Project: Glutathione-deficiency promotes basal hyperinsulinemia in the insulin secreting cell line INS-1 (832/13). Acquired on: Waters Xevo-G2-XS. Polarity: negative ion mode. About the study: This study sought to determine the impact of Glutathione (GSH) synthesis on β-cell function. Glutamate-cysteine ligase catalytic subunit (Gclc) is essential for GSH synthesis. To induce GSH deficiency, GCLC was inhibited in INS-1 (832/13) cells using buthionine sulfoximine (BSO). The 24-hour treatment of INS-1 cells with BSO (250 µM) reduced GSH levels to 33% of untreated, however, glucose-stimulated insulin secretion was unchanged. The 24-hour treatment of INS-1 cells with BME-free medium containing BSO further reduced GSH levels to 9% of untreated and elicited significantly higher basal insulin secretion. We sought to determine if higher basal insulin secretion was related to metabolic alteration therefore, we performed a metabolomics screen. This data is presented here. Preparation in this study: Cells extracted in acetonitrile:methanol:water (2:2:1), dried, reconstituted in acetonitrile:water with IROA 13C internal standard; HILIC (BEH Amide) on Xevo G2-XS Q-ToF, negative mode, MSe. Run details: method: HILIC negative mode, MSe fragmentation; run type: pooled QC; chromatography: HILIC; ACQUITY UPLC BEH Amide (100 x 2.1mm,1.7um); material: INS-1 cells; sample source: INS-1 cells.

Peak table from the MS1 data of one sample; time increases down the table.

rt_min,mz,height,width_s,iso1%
3.42,448.172,2.4e3,19,-
3.43,293.180,1.7e4,4,-
3.43,442.140,1.4e4,53,28
3.43,243.134,1.4e4,4,-
3.43,221.128,1.3e4,5,-
3.43,210.930,1.2e4,4,-
3.43,540.178,1.1e4,32,32
3.43,300.065,9.4e3,11,-
3.43,281.089,9.2e3,8,-
3.43,501.201,8.8e3,4,49
3.43,575.318,5.9e3,6,-
3.43,315.052,5.5e3,5,-
3.43,375.142,5.3e3,56,-
3.43,271.188,4.6e3,5,-
3.43,254.078,4.6e3,6,-
3.43,177.989,3.9e3,7,-
3.43,401.105,3.8e3,15,-
3.43,473.180,3.6e3,15,-
3.43,357.080,3.4e3,15,-
3.43,513.176,3.4e3,28,-
3.43,599.321,3.3e3,4,-
3.43,322.083,3.3e3,5,-
3.43,140.985,3.2e3,9,-
3.43,312.097,3.1e3,7,-
3.43,358.094,2.9e3,7,-
3.43,430.158,2.8e3,25,-
3.43,234.076,2.8e3,9,-
3.43,467.128,2.7e3,12,-
3.43,699.490,2.6e3,10,-
3.43,244.084,2.4e3,13,-
3.45,309.100,5.8e4,8,-
3.45,337.132,5.5e4,3,15
3.45,371.103,5.1e4,10,20
3.45,208.934,2.6e4,5,-
3.45,469.140,1.9e4,57,-
3.45,224.067,1.4e4,10,-
3.45,182.011,8.4e3,4,-
3.45,471.138,8.1e3,57,37
3.45,421.270,6.9e3,6,-
3.45,423.279,4.9e3,7,-
3.45,485.297,3.5e3,8,-
3.45,415.125,3.4e3,15,-
3.45,351.233,3.3e3,5,-
3.45,403.305,3.3e3,5,-
3.45,429.218,3.3e3,6,-
3.45,377.138,3.1e3,9,-
3.45,304.107,3.0e3,26,-
3.45,402.143,2.9e3,30,-
3.45,350.234,2.6e3,6,-
3.47,348.053,1.8e4,4,-
3.47,219.042,1.5e4,6,-
3.47,345.252,1.1e4,5,-
3.47,344.250,7.8e3,4,-
3.47,350.049,6.8e3,5,-
3.47,422.278,5.0e3,5,-
3.47,423.285,4.4e3,8,-
3.47,481.233,2.5e3,6,-
3.49,155.911,5.2e4,9,11
3.49,295.104,1.2e4,4,-
3.49,159.905,9.4e3,8,-
3.49,298.218,3.6e3,7,-
3.49,642.365,3.1e3,5,-
3.50,182.929,2.9e4,8,-
3.50,184.927,1.2e4,10,-
3.50,468.367,1.1e4,5,-
3.50,134.893,8.7e3,17,-
3.50,118.039,7.4e3,13,-
3.50,299.219,5.3e3,7,-
3.50,186.111,4.4e3,3,-
3.50,526.161,3.8e3,6,-
3.52,209.948,5.0e3,5,-
3.52,192.990,4.2e3,7,-
3.52,183.928,3.8e3,7,-
3.52,371.229,3.5e3,6,-
3.52,107.035,3.3e3,52,-
3.53,162.839,5.1e4,9,-
3.53,160.842,5.0e4,4,-
3.53,170.834,6.1e3,8,-
3.53,96.960,5.3e3,6,-
3.55,207.162,4.0e4,5,-
3.55,214.072,3.1e4,53,-
3.55,147.030,2.9e4,27,-
3.55,206.159,2.1e4,5,-
3.55,555.351,1.2e4,6,-
3.55,197.129,8.4e3,5,-
3.55,205.158,5.4e3,7,-
3.57,597.183,5.3e4,7,27
3.57,136.890,3.4e3,20,-
3.58,186.044,3.8e4,3,-
3.58,212.223,3.6e4,56,-
3.58,89.022,1.1e4,4,-
3.58,662.331,5.9e3,6,34
3.58,158.009,5.8e3,5,-
3.58,642.357,4.8e3,8,40
3.60,132.011,1.7e4,4,-
3.60,235.985,3.4e3,4,-
3.60,225.934,2.7e3,9,-
3.60,227.930,2.5e3,5,-
3.62,640.345,3.9e3,11,-
3.62,148.014,3.8e3,23,-
